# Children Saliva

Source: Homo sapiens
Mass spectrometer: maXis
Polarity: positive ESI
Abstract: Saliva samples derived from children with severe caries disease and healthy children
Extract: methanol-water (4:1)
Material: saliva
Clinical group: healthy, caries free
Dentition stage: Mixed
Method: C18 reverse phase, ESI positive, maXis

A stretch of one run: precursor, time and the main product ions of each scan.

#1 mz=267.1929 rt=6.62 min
97.004 12
111.119 16
119.082 9
123.125 12
127.148 10
168.168 9
179.175 5
191.105 13
197.190 9
210.199 5
217.101 10
267.193 100

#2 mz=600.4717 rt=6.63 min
113.134 12
127.136 9
133.089 7
177.110 8
184.907 9
208.145 10
211.101 9
214.081 10
223.062 9
301.266 13
316.291 8
322.264 10
383.284 9
486.222 7
495.252 8
508.720 8
537.061 10
541.109 7
583.438 21
584.445 24
586.454 8
600.470 100

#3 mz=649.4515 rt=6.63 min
147.102 4
184.862 3
253.018 6
257.246 4
297.173 4
321.236 5
329.085 11
341.209 9
347.216 3
348.265 4
353.182 5
367.155 4
381.294 3
388.164 3
411.983 3
424.115 5
460.108 4
586.822 4
614.403 3
646.503 5
646.852 5
649.446 100

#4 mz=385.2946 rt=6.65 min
109.103 7
195.972 3
267.000 3
271.115 4
283.125 4
300.266 3
301.046 5
310.163 3
312.247 5
328.160 5
332.218 4
338.221 5
343.061 4
343.232 9
360.244 3
361.074 4
361.239 5
363.239 4
366.215 6
367.288 5
383.333 9
385.294 100

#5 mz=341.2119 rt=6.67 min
82.947 12
137.132 13
170.124 25
200.858 11
204.041 26
213.168 20
240.218 19
247.246 26
267.213 14
269.872 21
281.214 65
282.222 15
283.185 14
284.272 10
323.276 25
339.246 13
339.271 9
341.214 100

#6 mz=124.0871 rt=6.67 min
83.031 17
116.975 2
124.085 100

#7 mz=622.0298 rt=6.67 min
217.040 11
230.118 9
230.979 11
243.882 10
292.923 8
316.010 9
323.272 9
360.167 9
365.265 10
426.229 10
456.021 10
456.099 9
469.092 10
535.147 13
540.010 13
584.154 12
584.938 8
619.312 23
619.445 24
620.303 13
620.443 19
622.026 100

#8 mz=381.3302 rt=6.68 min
109.099 7
120.995 7
134.089 11
135.012 10
164.075 9
165.087 8
170.979 11
172.096 9
179.037 6
251.130 6
251.154 9
277.221 8
301.033 9
319.271 5
338.214 7
342.209 9
355.214 5
355.271 7
363.315 11
379.194 9
379.329 8
381.330 100

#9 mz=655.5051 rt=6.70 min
101.101 19
115.110 61
115.131 16
140.902 16
152.998 18
156.037 12
173.153 100
215.161 14
231.195 67
244.058 14
249.203 19
274.177 14
281.200 16
289.233 13
291.217 16
309.219 17
361.197 19
399.185 20
400.288 21
413.175 41
425.222 13
584.386 13

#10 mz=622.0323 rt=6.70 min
157.032 5
184.983 5
206.969 6
227.915 7
243.942 5
251.929 5
254.916 6
274.940 8
301.148 7
303.188 5
321.196 9
360.261 6
363.198 6
393.961 5
414.957 5
416.966 5
499.357 6
573.424 5
619.301 5
619.441 25
620.463 14
622.029 100

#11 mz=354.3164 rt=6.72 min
95.017 22
137.060 24
186.969 30
190.970 19
228.123 19
243.193 18
277.101 23
295.233 15
295.271 29
297.212 4
313.295 46
331.302 70
331.866 8
332.307 28
333.305 21
335.150 16
335.279 14
337.315 16
337.363 20
338.278 11
338.317 20
354.316 100

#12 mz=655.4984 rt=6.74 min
115.111 52
146.912 30
173.154 100
195.211 32
231.195 25
234.207 38
247.194 39
287.971 34
335.290 41
336.293 22
336.852 24
337.231 38
343.200 28
356.230 26
394.236 22
449.252 24
500.318 25
509.313 29
528.366 37
581.004 22
614.311 29
653.445 22

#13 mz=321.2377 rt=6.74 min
85.099 18
135.011 97
137.070 12
153.022 100
279.193 14
319.220 16
319.261 8
321.240 27

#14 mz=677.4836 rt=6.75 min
100.998 13
237.112 7
293.171 9
312.183 10
341.743 10
348.257 7
355.227 7
357.171 9
357.224 7
359.160 8
360.253 7
378.843 9
380.268 9
396.302 9
431.007 10
469.200 7
549.995 7
609.810 9
610.101 8
642.326 7
660.393 12
677.486 100

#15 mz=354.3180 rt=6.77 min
113.077 14
117.075 13
145.063 17
145.101 17
155.106 10
173.005 10
174.008 12
181.197 13
211.190 11
237.158 14
256.966 15
295.261 10
297.246 13
311.148 23
313.292 11
315.166 14
317.258 12
331.309 53
332.850 9
337.269 20
352.259 20
354.320 100

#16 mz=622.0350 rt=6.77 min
153.019 8
161.949 8
225.925 7
228.916 8
248.976 8
264.981 7
267.943 7
301.142 12
302.246 44
336.944 7
343.190 100
344.190 10
344.231 7
345.196 22
393.966 10
402.161 9
455.988 8
477.991 12
540.007 11
619.431 10
620.428 12
622.030 86

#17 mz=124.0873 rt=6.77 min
123.094 41
124.032 9
124.088 100
124.325 4

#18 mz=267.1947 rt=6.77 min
81.072 73
95.083 100
138.131 61
171.176 58
184.186 45
185.169 25
209.949 35

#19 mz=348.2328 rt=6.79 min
91.056 13
119.087 100
151.073 2
163.142 4
227.886 9
253.164 4
283.299 4
299.999 5
309.236 5
315.186 6
330.271 6
331.775 2
344.228 8
346.254 12

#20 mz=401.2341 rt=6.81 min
93.071 3
95.081 3
109.103 4
119.090 4
129.039 2
147.047 2
159.010 4
246.089 3
253.155 1
289.178 3
318.247 2
322.213 2
325.237 3
337.267 2
337.316 2
344.219 2
357.770 2
361.202 3
399.232 4
399.260 2
399.307 10
401.234 100

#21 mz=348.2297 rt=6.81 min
119.085 100
119.153 7
142.100 22
153.937 22
273.228 15
306.904 10

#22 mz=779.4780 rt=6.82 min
282.279 8
357.276 8
361.283 12
398.256 15
399.283 9
400.198 7
401.234 100
402.234 20
403.232 10
445.237 9
447.286 14
447.357 10
470.234 11
503.271 8
507.261 14
509.275 14
521.272 10
615.290 8
716.157 7
742.384 8
775.592 8
776.307 9

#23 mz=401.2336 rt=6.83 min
95.088 17
135.178 12
142.088 15
184.073 16
213.017 10
278.145 14
281.958 15
296.293 12
299.187 7
323.263 13
329.173 22
337.327 11
344.135 10
357.895 10
358.184 9
361.250 10
367.218 9
399.222 93
399.303 69
399.356 15
401.233 100

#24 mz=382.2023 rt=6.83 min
152.971 15
176.952 10
177.025 11
197.156 15
199.033 12
229.079 12
238.230 13
289.080 8
313.204 17
323.219 11
323.262 15
324.136 13
343.226 10
355.296 12
360.004 19
363.244 20
364.283 20
379.277 13
382.205 100

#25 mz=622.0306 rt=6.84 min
95.085 11
208.961 6
210.909 8
219.176 7
233.175 7
241.926 8
249.893 11
252.931 7
263.049 9
287.945 7
290.926 7
310.995 8
343.204 8
345.175 8
359.189 8
423.952 9
450.903 7
477.998 8
539.996 9
565.281 7
619.437 10
622.030 100

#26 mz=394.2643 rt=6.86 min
83.084 15
119.017 73
120.020 16
120.997 17
139.008 31
176.958 16
191.037 42
192.040 11
206.082 9
208.095 10
209.046 31
248.991 10
307.194 100
308.199 15
314.957 10
355.114 11
373.219 14
377.241 56
378.224 9
378.248 11
379.255 12
394.260 13

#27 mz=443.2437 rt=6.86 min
80.945 27
111.088 41
111.114 41
123.119 32
140.081 25
223.054 43
231.075 24
235.234 25
257.142 30
290.073 13
303.973 12
305.235 33
314.187 10
349.216 28
385.175 35
385.207 100
386.203 72
438.279 8
441.223 39

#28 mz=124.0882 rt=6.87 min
123.047 19
124.011 15
124.033 34
124.086 100

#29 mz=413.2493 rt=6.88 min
170.086 7
184.047 8
199.057 9
201.069 6
202.049 12
202.063 11
203.074 7
209.038 7
218.047 17
220.072 8
227.048 25
300.110 6
314.162 8
315.184 8
333.312 8
368.218 15
386.233 100
387.243 12
396.023 9
397.351 9
411.256 7
413.255 71

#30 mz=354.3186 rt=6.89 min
77.006 16
161.135 25
165.171 22
209.152 16
213.875 15
219.095 16
245.226 17
263.187 17
263.205 24
267.176 19
273.171 22
277.258 16
313.294 30
331.303 47
332.217 32
332.305 13
333.298 16
335.299 13
335.814 10
348.161 14
352.321 20
354.318 100

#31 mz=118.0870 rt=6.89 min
117.095 18
118.086 100
118.149 4

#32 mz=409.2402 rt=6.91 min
141.970 7
169.029 11
171.044 7
243.052 9
250.102 9
263.239 9
278.103 6
302.162 10
307.188 6
307.246 7
312.173 23
326.193 9
341.171 7
342.181 7
351.285 10
370.233 6
372.324 8
373.259 6
407.206 8
407.308 22
407.347 7
409.238 100

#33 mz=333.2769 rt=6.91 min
118.997 4
129.055 7
145.032 4
164.986 7
169.162 8
171.171 5
203.019 1
217.091 6
223.069 5
262.890 7
293.104 4
294.257 4
297.234 5
310.894 4
331.219 6
333.279 100

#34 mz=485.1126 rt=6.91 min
125.133 19
143.012 13
163.070 20
164.087 17
167.124 10
168.056 10
186.992 13
189.112 15
195.134 10
204.899 11
208.090 10
211.134 10
245.061 13
284.030 14
291.108 10
302.054 14
361.274 10
397.285 10
415.262 11
455.326 11
467.356 11
485.116 100

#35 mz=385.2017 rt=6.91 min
120.992 3
143.013 6
171.994 3
183.041 4
213.086 5
225.183 3
226.186 4
227.064 5
229.213 4
241.078 4
267.159 3
273.034 6
297.145 3
301.023 5
309.690 4
343.135 3
346.902 4
366.150 3
383.187 5
383.215 6
383.300 4
385.202 100

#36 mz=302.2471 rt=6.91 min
114.041 8
195.103 8
269.248 9
284.905 8
302.243 100

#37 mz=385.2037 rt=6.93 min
142.009 10
183.141 5
190.019 5
196.865 6
202.027 9
216.027 5
230.128 8
267.164 7
279.227 8
287.172 5
303.183 11
309.281 6
326.202 14
327.196 7
345.146 5
359.258 6
360.259 6
367.231 6
368.314 7
369.241 5
383.220 6
385.202 100

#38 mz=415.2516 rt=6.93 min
80.945 4
117.087 4
175.045 4
204.982 5
217.034 5
227.031 4
231.072 6
235.165 4
247.134 4
258.213 4
271.228 4
277.137 6
280.800 4
355.217 4
357.206 25
358.210 4
367.301 4
373.316 4
386.222 6
397.293 4
413.282 4
415.247 100

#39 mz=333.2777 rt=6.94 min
77.000 14
113.068 11
149.027 39
162.905 12
167.040 19
172.954 7
271.160 15
297.237 10
298.136 8
315.269 8
329.248 9
331.206 10
331.242 9
333.275 100

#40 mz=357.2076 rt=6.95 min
99.067 3
100.077 8
125.096 5
141.130 3
173.148 4
193.155 4
215.179 3
228.118 3
233.162 3
238.148 3
243.234 2
299.185 3
314.212 6
332.212 4
332.248 2
332.302 10
333.242 3
338.031 3
338.270 3
339.221 2
355.277 4
357.206 100

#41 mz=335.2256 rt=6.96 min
77.005 33
149.025 100
150.034 30
151.092 20
167.041 26
190.073 23
193.154 25
225.108 7
244.001 35
288.272 18
291.283 33
317.279 12
318.131 18
333.275 85
333.327 7
335.223 10

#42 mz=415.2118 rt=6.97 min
81.072 4
120.995 8
123.115 8
127.113 8
151.092 4
184.070 11
211.062 5
227.095 4
228.915 5
229.174 3
247.025 7
248.058 5
264.260 6
279.238 4
307.208 4
345.239 4
352.299 5
357.164 4
375.203 4
394.060 4
413.364 6
415.212 100

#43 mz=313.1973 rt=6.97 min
117.996 34
143.034 14
145.004 60
147.002 13
162.107 13
168.081 14
193.194 23
247.197 13
253.143 13
270.981 6
293.231 17
296.257 16
311.221 14
311.241 16
311.281 8
313.197 100

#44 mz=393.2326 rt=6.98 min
74.990 26
102.986 27
120.991 38
123.119 18
135.011 84
153.086 22
167.180 16
193.003 19
207.033 100
207.089 21
225.042 14
226.035 21
283.150 21
289.185 46
338.144 16
349.250 15
351.283 18
360.219 20
367.211 16
373.215 20
377.315 16
391.244 15

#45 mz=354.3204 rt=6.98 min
102.036 20
109.096 20
113.078 34
131.094 15
149.027 18
163.152 15
216.902 12
224.243 19
257.237 15
287.236 15
295.209 21
295.280 33
296.281 27
313.289 16
314.290 12
331.303 57
332.294 17
333.312 18
335.225 19
336.322 18
352.326 35
354.316 100

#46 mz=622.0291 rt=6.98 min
164.956 5
186.968 8
244.923 7
277.182 5
284.148 6
308.963 5
311.945 9
316.146 9
328.967 5
337.114 7
339.254 7
365.221 7
475.992 8
540.013 11
558.016 7
577.271 8
579.452 6
586.266 9
619.368 5
619.455 5
619.545 5
622.028 100

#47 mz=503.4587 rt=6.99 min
80.950 3
111.116 2
123.126 3
232.910 2
238.995 2
257.229 2
301.292 2
304.868 2
308.225 1
355.735 1
365.328 2
402.377 2
430.369 7
431.364 5
431.427 2
432.123 2
442.095 2
449.337 1
457.946 2
494.107 1
501.124 2
503.457 100

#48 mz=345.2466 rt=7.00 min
97.103 15
102.985 25
113.040 13
113.136 22
120.996 100
122.000 16
159.045 10
161.028 11
168.184 14
179.037 16
221.222 9
226.112 12
239.124 17
241.219 7
253.878 13
289.195 11
303.961 13
307.259 13
329.272 10
343.222 9
343.274 10
345.250 15

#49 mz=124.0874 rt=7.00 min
124.034 13
124.086 100

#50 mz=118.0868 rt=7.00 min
118.038 13
118.066 8
118.086 100
118.179 2

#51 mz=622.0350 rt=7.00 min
143.996 69
201.152 62
205.156 55
267.941 62
277.223 96
279.191 50
281.249 70
288.949 62
306.887 72
311.934 59
334.222 53
335.254 50
337.783 50
345.126 55
393.966 100
413.974 61
468.886 55
478.967 62
494.004 70
557.075 56
561.131 74
619.525 59

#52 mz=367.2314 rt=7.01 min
94.072 43
95.082 22
197.041 23
244.213 9
279.132 25
295.221 16
306.274 30
307.179 28
310.751 30
312.171 100
313.747 7
321.256 24
325.210 21
365.264 29
365.321 35

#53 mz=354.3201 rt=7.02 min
99.063 28
99.078 17
101.043 23
101.068 10
129.073 23
151.075 28
153.074 26
186.103 13
258.973 12
263.190 22
269.226 16
307.186 27
308.304 26
313.288 56
314.286 8
331.304 86
335.226 12
336.282 19
351.885 14
352.329 22
352.354 9
354.325 100

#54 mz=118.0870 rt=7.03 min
101.060 11
118.087 100

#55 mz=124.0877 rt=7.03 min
123.045 15
123.092 25
124.087 100

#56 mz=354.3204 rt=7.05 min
78.983 22
85.035 34
98.074 40
99.062 20
115.058 24
145.058 30
154.102 20
171.050 24
179.889 18
221.186 25
226.101 25
227.203 23
245.230 26
275.235 18
294.973 30
313.283 36
331.300 96
333.049 26
333.825 29
335.365 19
337.196 25
354.318 100

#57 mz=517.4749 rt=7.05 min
154.087 6
166.098 6
171.060 5
174.009 5
201.151 5
209.135 6
238.177 5
261.257 5
263.163 5
278.295 8
287.099 5
314.146 6
359.288 7
369.237 5
376.323 9
442.363 13
443.360 6
443.487 5
444.380 15
454.931 5
515.459 37
517.472 100

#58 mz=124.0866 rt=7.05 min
124.033 15
124.088 100

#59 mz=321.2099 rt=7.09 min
84.088 10
86.104 9
102.985 23
104.979 8
120.994 66
135.010 100
136.017 11
137.014 11
153.014 3
193.155 8
261.217 6
275.194 5
278.243 7
281.031 7
281.944 8
289.186 7

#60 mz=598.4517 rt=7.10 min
99.078 15
111.115 13
124.087 11
205.002 12
226.875 14
234.150 13
257.007 23
264.199 16
335.250 13
343.192 100
344.195 27
345.186 20
351.269 12
417.202 18
495.901 14
510.111 11
513.202 12
536.446 18
560.856 11
571.121 15
576.425 12
595.339 23

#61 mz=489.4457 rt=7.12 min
123.119 7
124.118 10
173.132 10
209.075 7
259.119 6
295.979 6
322.103 6
323.103 7
324.108 9
350.299 18
352.322 10
378.230 6
389.313 6
389.363 12
399.256 6
401.169 6
410.781 9
416.357 17
432.958 8
487.317 21
487.370 11
489.443 100

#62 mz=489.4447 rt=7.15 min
121.100 16
123.113 24
209.082 13
211.027 12
234.798 16
323.109 12
345.174 11
353.270 21
379.160 14
398.342 10
401.200 14
416.356 26
417.358 15
429.224 21
429.301 12
435.240 20
469.315 12
474.318 15
487.242 10
487.304 70
487.347 13
489.440 100

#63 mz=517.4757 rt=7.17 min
123.114 19
124.118 5
125.082 4
195.210 4
197.153 3
208.135 3
211.119 3
249.232 3
270.924 3
277.284 9
279.308 3
307.203 5
360.324 4
378.342 6
405.325 6
422.323 3
425.262 3
442.374 10
444.380 19
445.386 5
515.457 42
517.475 100
